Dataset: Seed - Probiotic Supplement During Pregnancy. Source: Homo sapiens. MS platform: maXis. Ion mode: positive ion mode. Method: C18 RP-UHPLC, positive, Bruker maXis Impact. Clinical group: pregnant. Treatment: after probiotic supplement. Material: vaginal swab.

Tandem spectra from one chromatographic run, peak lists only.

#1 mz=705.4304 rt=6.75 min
| 89.0587 | 1 |
| 133.0862 | 2 |
| 149.0981 | 1 |
| 177.1111 | 1 |
| 247.2050 | 1 |
| 291.2321 | 1 |
| 365.1400 | 5 |
| 366.1427 | 1 |
| 595.3586 | 1 |
| 595.8634 | 1 |
| 639.3900 | 2 |
| 639.8871 | 2 |
| 640.3872 | 1 |
| 661.4037 | 1 |
| 702.4163 | 1 |
| 702.9241 | 1 |
| 703.4185 | 1 |
| 705.4294 | 100 |

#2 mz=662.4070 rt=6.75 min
| 89.0587 | 3 |
| 133.0859 | 4 |
| 247.2055 | 2 |
| 595.3661 | 2 |
| 595.8603 | 2 |
| 659.3993 | 3 |
| 662.4054 | 100 |

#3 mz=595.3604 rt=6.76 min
| 89.0579 | 1 |
| 121.0635 | 1 |
| 133.0858 | 1 |
| 247.2047 | 1 |
| 291.2310 | 1 |
| 552.3018 | 1 |
| 592.3504 | 2 |
| 592.8536 | 1 |
| 593.3521 | 1 |
| 595.3594 | 100 |

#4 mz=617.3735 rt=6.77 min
| 89.0593 | 1 |
| 121.0643 | 1 |
| 133.0843 | 1 |
| 331.9560 | 1 |
| 337.1067 | 1 |
| 393.9727 | 1 |
| 413.9749 | 1 |
| 415.9747 | 1 |
| 455.9908 | 1 |
| 475.9973 | 1 |
| 477.9924 | 2 |
| 540.0102 | 7 |
| 558.0209 | 2 |
| 614.3626 | 2 |
| 614.8677 | 1 |
| 615.0266 | 1 |
| 615.3705 | 1 |
| 617.3727 | 100 |

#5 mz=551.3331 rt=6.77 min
| 89.0583 | 1 |
| 121.0642 | 2 |
| 133.0859 | 1 |
| 165.0901 | 1 |
| 177.1105 | 1 |
| 247.2045 | 1 |
| 488.2616 | 1 |
| 508.2770 | 1 |
| 508.7821 | 1 |
| 548.3226 | 2 |
| 548.8279 | 2 |
| 549.3256 | 1 |
| 551.3325 | 100 |

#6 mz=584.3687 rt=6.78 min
| 89.0591 | 9 |
| 121.0634 | 8 |
| 133.0850 | 20 |
| 177.1111 | 11 |
| 221.1368 | 10 |
| 247.2049 | 20 |
| 363.1801 | 8 |
| 407.2079 | 13 |
| 451.2342 | 17 |
| 495.2591 | 12 |
| 551.3328 | 100 |
| 551.8356 | 60 |
| 552.3366 | 21 |
| 552.8386 | 9 |
| 559.3142 | 20 |
| 559.8225 | 9 |
| 581.3394 | 15 |
| 582.3425 | 7 |

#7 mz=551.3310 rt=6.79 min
| 89.0589 | 1 |
| 121.0654 | 1 |
| 133.0840 | 1 |
| 149.0976 | 1 |
| 177.1104 | 1 |
| 247.2048 | 1 |
| 375.2000 | 1 |
| 419.2271 | 1 |
| 508.2730 | 1 |
| 548.3212 | 2 |
| 548.8221 | 2 |
| 549.3236 | 1 |
| 551.3303 | 100 |

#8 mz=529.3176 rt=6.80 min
| 89.0576 | 1 |
| 121.0631 | 1 |
| 133.0846 | 1 |
| 247.2043 | 1 |
| 287.1474 | 1 |
| 331.1747 | 1 |
| 466.2525 | 1 |
| 486.2605 | 1 |
| 507.2890 | 1 |
| 526.3100 | 3 |
| 526.8110 | 2 |
| 527.3094 | 1 |
| 529.3171 | 100 |

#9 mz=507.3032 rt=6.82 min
| 102.0644 | 1 |
| 111.0422 | 1 |
| 133.0839 | 2 |
| 147.0790 | 1 |
| 199.0925 | 1 |
| 200.1077 | 1 |
| 243.1161 | 1 |
| 315.1830 | 1 |
| 331.1685 | 1 |
| 363.1646 | 1 |
| 376.1991 | 1 |
| 419.2182 | 1 |
| 444.2336 | 1 |
| 483.2769 | 1 |
| 504.2964 | 3 |
| 504.8006 | 2 |
| 505.2997 | 2 |
| 507.3038 | 100 |

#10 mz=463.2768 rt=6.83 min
| 71.0872 | 2 |
| 121.0645 | 2 |
| 199.0937 | 3 |
| 200.1030 | 2 |
| 214.1160 | 2 |
| 243.1194 | 2 |
| 271.1528 | 4 |
| 277.0932 | 3 |
| 287.1525 | 2 |
| 379.1603 | 3 |
| 391.1960 | 2 |
| 415.1831 | 3 |
| 460.2728 | 6 |
| 460.7675 | 6 |
| 461.2722 | 5 |
| 463.2753 | 100 |

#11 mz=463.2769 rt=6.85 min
| 133.0855 | 5 |
| 271.1507 | 8 |
| 379.1710 | 6 |
| 415.1732 | 4 |
| 460.7707 | 10 |
| 463.2769 | 100 |

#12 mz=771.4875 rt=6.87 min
| 89.0600 | 1 |
| 734.4471 | 2 |
| 734.9414 | 1 |
| 735.4414 | 1 |
| 735.9410 | 1 |
| 769.4054 | 1 |
| 771.4871 | 100 |

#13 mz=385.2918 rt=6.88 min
| 385.1798 | 22 |
| 385.2905 | 100 |

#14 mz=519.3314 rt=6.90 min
| 517.3699 | 100 |
| 519.3300 | 66 |

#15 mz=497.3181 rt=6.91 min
| 89.0581 | 3 |
| 121.0629 | 1 |
| 133.0816 | 2 |
| 218.0938 | 2 |
| 379.1585 | 4 |
| 385.1771 | 3 |
| 397.1738 | 4 |
| 415.1815 | 4 |
| 433.1939 | 5 |
| 451.1984 | 1 |
| 477.3024 | 2 |
| 494.3145 | 5 |
| 495.2945 | 3 |
| 497.3180 | 100 |

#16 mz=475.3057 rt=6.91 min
| 473.3452 | 100 |
| 475.3060 | 42 |

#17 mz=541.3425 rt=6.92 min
| 71.0846 | 1 |
| 133.0834 | 1 |
| 415.1723 | 1 |
| 433.1974 | 1 |
| 447.1461 | 1 |
| 538.3352 | 2 |
| 539.3184 | 1 |
| 541.3442 | 100 |

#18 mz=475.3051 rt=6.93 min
| 473.3440 | 100 |
| 475.3038 | 74 |

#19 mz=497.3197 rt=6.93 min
| 89.0589 | 2 |
| 133.0849 | 2 |
| 379.1568 | 3 |
| 385.1795 | 2 |
| 397.1691 | 2 |
| 415.1740 | 4 |
| 433.1917 | 2 |
| 494.3109 | 4 |
| 494.8144 | 3 |
| 495.3175 | 1 |
| 497.3184 | 100 |

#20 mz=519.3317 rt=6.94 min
| 395.1303 | 3 |
| 516.8308 | 3 |
| 517.3710 | 53 |
| 519.3317 | 100 |

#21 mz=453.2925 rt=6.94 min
| 87.0396 | 2 |
| 89.0586 | 3 |
| 133.0836 | 4 |
| 233.0703 | 3 |
| 385.1774 | 9 |
| 450.2808 | 4 |
| 450.7886 | 6 |
| 453.2917 | 100 |

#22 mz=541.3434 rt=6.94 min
| 89.0574 | 2 |
| 133.0843 | 2 |
| 177.1108 | 1 |
| 379.1548 | 1 |
| 385.1859 | 1 |
| 415.1847 | 1 |
| 538.3391 | 3 |
| 538.8367 | 2 |
| 539.3423 | 1 |
| 541.3434 | 100 |

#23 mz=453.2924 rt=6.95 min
| 85.0994 | 2 |
| 89.0609 | 2 |
| 133.0838 | 3 |
| 233.0694 | 3 |
| 385.1780 | 4 |
| 450.2893 | 4 |
| 453.2917 | 100 |

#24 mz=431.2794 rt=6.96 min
| 233.0674 | 4 |
| 429.3188 | 100 |
| 431.2786 | 69 |

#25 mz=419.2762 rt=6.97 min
| 163.0726 | 1 |
| 171.0572 | 1 |
| 199.0955 | 1 |
| 253.1860 | 1 |
| 293.1352 | 4 |
| 301.1425 | 5 |
| 321.2040 | 1 |
| 335.1869 | 1 |
| 379.1632 | 5 |
| 397.1725 | 4 |
| 415.1821 | 3 |
| 416.1821 | 1 |
| 419.2753 | 100 |

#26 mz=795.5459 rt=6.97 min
| 793.5307 | 1 |
| 795.5453 | 100 |

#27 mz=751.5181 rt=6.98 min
| 749.5108 | 1 |
| 751.5187 | 100 |

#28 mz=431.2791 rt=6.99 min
| 233.0697 | 4 |
| 428.2690 | 6 |
| 428.7701 | 6 |
| 429.2732 | 5 |
| 429.3180 | 50 |
| 431.2775 | 100 |

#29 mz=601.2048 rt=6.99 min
| 233.0775 | 24 |
| 234.0795 | 2 |
| 381.0930 | 18 |
| 382.0981 | 5 |
| 421.1263 | 1 |
| 479.1673 | 14 |
| 480.1731 | 4 |
| 601.2044 | 100 |

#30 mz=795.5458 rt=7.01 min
| 795.3615 | 1 |
| 795.5450 | 100 |

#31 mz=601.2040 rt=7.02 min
| 233.0768 | 24 |
| 234.0813 | 4 |
| 261.1083 | 2 |
| 381.0941 | 24 |
| 382.0962 | 4 |
| 421.1285 | 1 |
| 479.1689 | 16 |
| 480.1691 | 4 |
| 481.1752 | 1 |
| 599.3558 | 1 |
| 601.2049 | 100 |

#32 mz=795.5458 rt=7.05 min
| 795.5452 | 100 |

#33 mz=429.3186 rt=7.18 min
| 427.2069 | 6 |
| 429.3182 | 100 |

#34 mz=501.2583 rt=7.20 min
| 158.9803 | 3 |
| 215.0439 | 23 |
| 271.0668 | 3 |
| 327.1311 | 4 |
| 343.1273 | 3 |
| 345.1396 | 5 |
| 371.1230 | 12 |
| 372.1229 | 3 |
| 389.1319 | 3 |
| 399.1881 | 9 |
| 401.2079 | 5 |
| 402.2103 | 2 |
| 427.1856 | 8 |
| 428.1938 | 3 |
| 445.1954 | 21 |
| 446.1991 | 7 |
| 498.3224 | 7 |
| 501.2583 | 100 |

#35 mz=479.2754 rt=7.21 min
| 136.9987 | 43 |
| 172.9969 | 6 |
| 175.0128 | 6 |
| 191.0078 | 15 |
| 193.0600 | 6 |
| 200.9938 | 11 |
| 219.0031 | 100 |
| 220.0065 | 7 |
| 237.0141 | 8 |
| 275.0657 | 7 |
| 293.0786 | 8 |
| 349.1384 | 9 |
| 477.3150 | 6 |

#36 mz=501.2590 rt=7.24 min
| 215.0428 | 43 |
| 325.1969 | 100 |
| 326.1996 | 32 |
| 401.2128 | 27 |
| 443.3322 | 36 |
| 498.3217 | 25 |
| 499.3750 | 32 |
| 501.2600 | 47 |

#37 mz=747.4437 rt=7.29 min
| 133.0837 | 4 |
| 389.1655 | 10 |
| 445.2314 | 100 |
| 446.2364 | 16 |
| 447.2361 | 4 |

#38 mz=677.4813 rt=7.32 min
| 184.0717 | 11 |
| 337.1029 | 2 |
| 365.1333 | 2 |
| 619.4392 | 2 |
| 677.4798 | 100 |

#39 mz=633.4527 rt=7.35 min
| 633.4526 | 100 |

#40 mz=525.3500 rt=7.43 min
| 184.0694 | 3 |
| 522.3377 | 3 |
| 525.3503 | 100 |

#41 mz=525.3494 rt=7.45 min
| 339.2878 | 4 |
| 525.3494 | 100 |

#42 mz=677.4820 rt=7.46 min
| 337.1052 | 3 |
| 656.0296 | 3 |
| 677.4835 | 100 |

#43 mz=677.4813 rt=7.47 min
| 184.0718 | 4 |
| 337.1013 | 9 |
| 365.1386 | 8 |
| 677.4835 | 100 |

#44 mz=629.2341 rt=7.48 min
| 261.1085 | 40 |
| 262.1097 | 6 |
| 287.0802 | 6 |
| 409.1250 | 31 |
| 410.1272 | 6 |
| 507.2000 | 5 |
| 627.0053 | 6 |
| 629.2376 | 100 |

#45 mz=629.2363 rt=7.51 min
| 261.1077 | 32 |
| 262.1136 | 7 |
| 409.1258 | 24 |
| 410.1237 | 7 |
| 507.1954 | 14 |
| 508.1983 | 7 |
| 626.3349 | 10 |
| 629.2380 | 100 |

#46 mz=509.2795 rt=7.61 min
| 453.2116 | 11 |
| 509.2810 | 100 |

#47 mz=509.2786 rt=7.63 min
| 453.2153 | 15 |
| 509.2813 | 100 |

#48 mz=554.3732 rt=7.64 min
| 551.6335 | 4 |
| 554.3718 | 100 |

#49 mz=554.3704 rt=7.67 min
| 554.3706 | 100 |

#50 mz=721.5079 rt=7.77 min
| 721.5112 | 100 |

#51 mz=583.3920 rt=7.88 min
| 583.3933 | 100 |

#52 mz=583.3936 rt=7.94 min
| 583.3924 | 100 |

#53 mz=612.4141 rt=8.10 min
| 337.1036 | 4 |
| 609.3422 | 20 |
| 610.3480 | 16 |
| 612.4139 | 100 |

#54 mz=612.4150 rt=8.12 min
| 609.3438 | 10 |
| 610.3534 | 6 |
| 612.4138 | 100 |

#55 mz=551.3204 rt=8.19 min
| 184.8860 | 3 |
| 295.1860 | 6 |
| 313.2031 | 4 |
| 331.2014 | 3 |
| 449.2512 | 14 |
| 450.2515 | 3 |
| 451.2705 | 7 |
| 477.2485 | 12 |
| 478.2509 | 5 |
| 495.2513 | 4 |
| 549.3099 | 5 |
| 551.3182 | 100 |

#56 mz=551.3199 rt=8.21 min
| 449.2514 | 16 |
| 450.2434 | 4 |
| 451.2588 | 3 |
| 477.2505 | 11 |
| 478.2474 | 5 |
| 495.2611 | 5 |
| 551.3195 | 100 |

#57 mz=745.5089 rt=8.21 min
| 745.3475 | 3 |
| 745.5083 | 100 |

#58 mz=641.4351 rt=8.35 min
| 311.2975 | 2 |
| 639.4039 | 2 |
| 641.4349 | 100 |

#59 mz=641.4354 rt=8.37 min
| 121.0137 | 1 |
| 641.4362 | 100 |

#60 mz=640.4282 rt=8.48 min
| 589.9991 | 6 |
| 640.4257 | 100 |

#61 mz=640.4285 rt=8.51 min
| 590.3719 | 5 |
| 590.9000 | 5 |
| 640.4282 | 100 |

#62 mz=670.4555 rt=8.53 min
| 184.8870 | 4 |
| 667.4712 | 3 |
| 670.4584 | 100 |

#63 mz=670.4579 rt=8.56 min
| 667.3995 | 1 |
| 670.4592 | 100 |

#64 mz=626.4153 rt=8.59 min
| 541.0119 | 12 |
| 622.0356 | 4 |
| 623.0357 | 100 |
| 624.0374 | 26 |
| 626.4116 | 16 |

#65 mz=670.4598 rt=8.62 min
| 184.8840 | 1 |
| 337.1181 | 1 |
| 407.2067 | 1 |
| 667.3727 | 1 |
| 670.4588 | 100 |

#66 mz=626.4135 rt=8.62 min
| 540.0083 | 5 |
| 541.0097 | 11 |
| 622.0424 | 4 |
| 623.0353 | 100 |
| 624.0352 | 28 |
| 626.4122 | 14 |

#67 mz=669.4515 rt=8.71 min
| 311.2896 | 4 |
| 667.0820 | 5 |
| 669.4481 | 100 |

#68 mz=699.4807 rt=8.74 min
| 184.8895 | 4 |
| 699.4792 | 100 |

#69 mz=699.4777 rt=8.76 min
| 699.4788 | 100 |

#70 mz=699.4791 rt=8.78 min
| 699.3184 | 1 |
| 699.4791 | 100 |
| 699.6755 | 1 |

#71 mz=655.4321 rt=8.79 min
| 337.1057 | 5 |
| 632.4341 | 6 |
| 632.9252 | 6 |
| 633.4209 | 6 |
| 655.4305 | 100 |

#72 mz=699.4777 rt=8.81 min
| 698.4661 | 1 |
| 698.9683 | 1 |
| 699.1388 | 1 |
| 699.3635 | 1 |
| 699.4787 | 100 |
| 699.7646 | 1 |

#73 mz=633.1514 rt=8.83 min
| 73.0445 | 1 |
| 184.8901 | 1 |
| 207.0306 | 1 |
| 208.0339 | 1 |
| 223.0631 | 1 |
| 224.0656 | 1 |
| 267.0018 | 1 |
| 268.9951 | 1 |
| 281.0472 | 1 |
| 283.0465 | 1 |
| 287.0081 | 1 |
| 343.0205 | 1 |
| 356.0664 | 1 |
| 357.0693 | 2 |
| 358.0667 | 1 |
| 359.0664 | 1 |
| 373.0979 | 1 |
| 633.1516 | 100 |

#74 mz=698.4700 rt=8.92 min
| 697.4716 | 5 |
| 698.4009 | 3 |
| 698.4752 | 100 |
